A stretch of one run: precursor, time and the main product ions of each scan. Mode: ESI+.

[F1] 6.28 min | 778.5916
124.999	1
184.073	63
623.499	1
720.553	2
746.572	100
778.593	27

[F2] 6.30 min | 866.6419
184.073	12
679.569	11
681.573	2
723.534	2
725.552	8
806.573	10
808.587	100
858.604	12
864.577	13
866.633	29

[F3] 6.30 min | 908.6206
184.073	18
679.565	1
681.572	1
723.537	3
725.549	7
806.566	1
808.588	56
850.602	2
858.603	1
864.571	1
866.627	16
905.726	1
908.618	100

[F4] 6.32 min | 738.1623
184.073	50
575.512	5
576.508	2
577.518	12
597.482	1
623.507	2
679.468	3
713.584	2
716.562	8
718.578	74
731.611	100

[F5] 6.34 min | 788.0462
184.073	19
185.077	5
186.078	4
195.002	3
327.293	1
387.292	5
388.261	2
579.536	100
580.541	3
603.539	10
627.532	2
633.522	5
647.500	2
716.559	27
774.538	62

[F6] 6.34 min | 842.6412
184.073	11
579.534	2
655.567	3
656.570	4
657.574	23
659.500	1
701.544	3
774.543	2
783.489	2
784.586	100
787.594	3
788.587	4

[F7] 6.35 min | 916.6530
184.073	15
655.568	3
656.568	4
657.575	25
659.504	2
701.542	3
783.507	2
784.589	100
785.590	2
842.586	34
858.600	12
916.651	4

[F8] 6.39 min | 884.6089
184.074	21
579.537	8
580.539	17
625.522	1
626.524	3
651.538	2
665.558	3
699.540	3
748.553	1
751.548	1
752.557	2
784.588	2
790.490	1
792.591	36
850.606	17
881.798	1
884.620	100

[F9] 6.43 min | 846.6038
184.073	12
653.472	1
655.567	100
699.531	2
840.574	59
846.599	57

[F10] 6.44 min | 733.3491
125.000	2
184.073	100
185.076	34
186.078	14
715.596	5
731.280	3

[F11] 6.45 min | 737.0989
125.000	4
184.073	100
185.076	18
186.077	9
478.327	3
496.337	3
551.501	2
734.569	26

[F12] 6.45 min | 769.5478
184.073	27
203.180	1
330.282	1
339.290	16
526.332	1
580.537	5
625.521	100
626.528	2
628.526	7
766.567	83

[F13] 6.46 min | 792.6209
184.073	30
580.542	2
607.563	2
625.520	9
628.525	2
650.522	1
651.532	34
734.570	100
766.568	11
769.569	7
772.498	1
772.585	26

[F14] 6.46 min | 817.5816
184.073	10
365.306	1
607.555	1
631.569	5
632.562	2
651.530	18
675.535	100
676.536	51
734.571	84
756.565	1
772.582	3
792.581	44

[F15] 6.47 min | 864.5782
184.073	20
651.529	1
675.538	6
676.543	8
679.562	8
734.569	12
792.578	3
816.556	6
817.564	6
834.603	100
864.573	7

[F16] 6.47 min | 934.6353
184.072	16
675.535	4
676.540	6
679.565	18
734.571	12
792.570	2
816.551	6
817.559	7
834.599	100
864.578	13
934.636	60

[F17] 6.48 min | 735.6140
86.097	4
104.107	1
125.000	10
166.062	2
184.073	100
184.856	9
184.875	1
184.966	5
185.075	44
185.881	1
186.062	1
186.181	2
186.792	1
478.330	3
479.333	4
496.340	4
497.345	7
552.507	4
732.614	4
733.232	21

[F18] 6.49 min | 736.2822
86.097	2
125.000	4
184.073	100
185.075	39
186.077	15
479.335	1
497.341	2
734.230	5

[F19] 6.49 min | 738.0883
125.000	3
184.074	75
185.076	26
186.078	14
735.578	4
736.578	100

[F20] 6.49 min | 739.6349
184.073	100
185.076	48
186.078	59
187.081	15
188.084	3
736.229	3
736.572	67
737.580	46

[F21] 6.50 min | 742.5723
184.073	21
185.076	1
186.076	1
502.330	1
601.519	51
627.527	1
734.570	3
736.573	3
737.578	2
738.583	27
739.585	11
740.205	1
742.563	100

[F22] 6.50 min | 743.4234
184.073	63
185.077	4
480.343	1
502.333	1
599.612	1
601.519	100
602.522	71
628.544	1
734.567	48
735.573	27
736.576	2
737.578	1
738.579	19
739.589	6

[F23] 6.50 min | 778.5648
146.982	2
327.288	1
551.503	7
573.487	12
579.532	7
601.521	1
602.526	2
637.519	100
697.480	18
734.567	2
735.577	1
742.568	2
743.563	6
756.554	83

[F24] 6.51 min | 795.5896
184.073	1
327.289	1
551.509	1
573.487	2
579.535	36
635.492	1
637.521	100
697.480	5
737.579	3
756.552	26
778.543	63

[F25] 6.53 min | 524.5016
121.098	4
224.240	23
236.240	91
250.256	50
254.261	8
264.264	11
268.270	4
476.492	8
489.457	3
506.471	28
506.488	100
506.537	13
507.502	5
524.503	9

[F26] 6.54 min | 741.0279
236.237	2
266.280	2
279.264	2
279.278	1
285.244	1
311.257	62
313.274	2
362.250	1
364.263	25
434.263	2
434.280	2
506.493	5
533.492	14
599.513	1
600.493	1
656.493	2
674.513	100

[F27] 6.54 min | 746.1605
146.980	2
184.074	50
185.074	4
196.072	1
266.281	2
279.269	2
311.259	39
313.271	2
364.261	22
434.268	4
506.495	7
533.497	15
599.499	2
600.506	5
605.547	2
656.489	1
656.517	1
674.513	100
697.482	2
698.474	2
703.466	2
734.569	18
735.578	20
736.569	2
740.575	3
741.536	3
741.580	2
744.190	1

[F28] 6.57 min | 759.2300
184.074	49
185.077	2
361.277	2
364.262	1
583.512	2
724.532	7
739.610	1
756.545	1
757.546	2
757.624	100

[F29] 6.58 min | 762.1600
86.098	2
125.001	4
184.074	100
185.077	25
186.078	6
724.531	1
757.626	15
759.159	2
759.626	4
760.161	3
760.590	3

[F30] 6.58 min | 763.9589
125.001	4
184.074	100
185.077	35
186.079	22
187.081	3
761.162	3
761.591	38

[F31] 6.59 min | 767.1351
184.074	13
185.077	5
186.080	3
625.523	2
626.522	11
761.603	1
762.597	3
763.598	100
764.605	2

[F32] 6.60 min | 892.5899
184.074	19
385.274	19
390.279	6
633.527	7
751.562	29
760.588	14
761.587	2
774.543	52
834.601	100
860.611	30
860.699	1
892.600	51

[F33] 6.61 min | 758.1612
184.073	12
185.076	1
354.282	1
364.262	1
387.289	4
609.526	100
750.545	69

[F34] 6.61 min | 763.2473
184.074	100
185.077	38
186.078	27
187.080	3
609.526	50
750.547	41
757.624	3
758.626	29
761.162	5

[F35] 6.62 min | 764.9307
125.001	2
184.073	100
185.076	43
186.078	30
187.082	5
579.534	4
609.533	4
750.536	6
758.635	5
762.588	36

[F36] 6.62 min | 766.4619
184.072	12
185.076	5
186.077	4
341.305	2
579.535	2
581.547	1
609.524	2
623.500	1
624.510	1
625.519	30
750.552	2
761.182	1
762.586	9
763.594	100
764.599	46

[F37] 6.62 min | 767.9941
184.073	10
185.078	2
186.078	2
339.289	2
341.304	6
577.520	1
579.540	2
579.556	1
581.545	4
583.504	1
609.539	1
623.510	2
624.521	1
625.517	64
627.526	9
749.496	2
750.512	1
758.608	2
762.583	8
762.619	2
763.594	100
764.523	1
764.596	41
765.636	1

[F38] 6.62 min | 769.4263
184.074	60
185.076	7
323.293	2
324.302	2
341.304	4
527.296	2
529.343	2
579.539	4
580.546	4
581.542	3
625.519	59
626.524	4
627.536	23
628.537	84
724.534	1
758.609	1
760.585	86
761.587	58
762.576	4
762.604	5
763.594	100
764.533	2
764.597	48
765.588	1
766.547	69
767.137	2
767.555	2
767.606	1

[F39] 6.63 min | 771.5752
184.073	28
185.078	4
324.302	2
580.537	3
625.522	15
626.530	1
627.535	9
628.538	59
630.542	2
723.486	2
750.538	2
760.583	61
761.586	29
762.580	3
763.594	26
764.587	9
764.619	3
766.547	22
767.523	1
768.568	7
768.606	2
769.587	100

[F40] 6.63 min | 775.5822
184.072	11
385.273	84
386.277	100
390.277	49
391.280	41
508.280	5
509.285	6
625.522	11
627.532	6
628.536	48
633.519	3
634.527	47
723.494	4
757.542	3
760.584	51
761.583	28
762.584	3
763.596	23
764.594	11
766.545	14
768.572	5
769.585	89
771.593	17

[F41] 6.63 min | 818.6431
184.073	18
385.273	14
386.277	15
390.278	6
391.281	5
628.537	3
634.526	7
677.551	7
760.585	100
761.586	2
763.591	2
769.583	7
771.594	1
775.547	63
782.566	2
818.633	28

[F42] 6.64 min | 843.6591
124.999	2
184.073	42
506.358	1
524.371	3
550.331	1
651.537	2
702.553	11
760.584	8
834.602	100
835.603	20
836.598	1

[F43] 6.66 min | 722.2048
263.237	1
266.284	4
279.269	3
311.260	1
313.278	2
337.274	65
364.258	29
460.283	4
551.499	1
559.510	18
682.533	2
700.530	100

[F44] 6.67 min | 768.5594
184.073	41
323.295	3
361.274	2
362.278	3
363.283	3
365.264	1
526.293	4
528.346	1
579.532	3
585.525	33
627.535	100
726.541	40
766.137	2

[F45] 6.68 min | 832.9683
184.072	16
323.297	1
526.283	1
528.337	1
579.537	1
627.536	53
726.539	1
768.584	100

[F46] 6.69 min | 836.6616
86.097	2
125.000	6
184.073	100
184.961	2
185.076	45
186.077	24
525.375	2
526.373	2
651.536	20
768.581	3
833.943	18

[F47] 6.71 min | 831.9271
125.000	4
184.074	82
504.349	3
522.358	4
603.532	2
649.517	3
773.511	2
786.605	100
810.596	2
811.607	3

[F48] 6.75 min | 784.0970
184.073	24
577.520	100
713.593	1
718.568	11
731.603	40

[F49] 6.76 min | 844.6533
125.000	3
184.073	78
506.365	2
524.373	4
526.333	2
627.533	1
703.566	7
786.601	83
810.603	100
844.646	22

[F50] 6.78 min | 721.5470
184.072	16
185.075	6
186.078	5
252.269	9
256.263	2
264.269	100
282.278	14
490.501	3
502.496	9
520.508	98
578.519	4
579.527	2
580.528	14

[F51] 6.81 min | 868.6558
184.073	14
651.533	5
679.552	2
727.567	3
762.592	1
810.599	100
813.613	18
820.597	14
868.651	24

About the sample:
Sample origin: Mus musculus
Material: retinal tissue
Time: 1 year old
Genotype: Abca1/Abcg1 double knockout, cone specific
Data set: Metabolomics Workbench ST000682 - GNPS - Retinal tissue knockout to study efflux of cholesterol (AGCA1/G1 double KO - TY and LysM cre) - part II
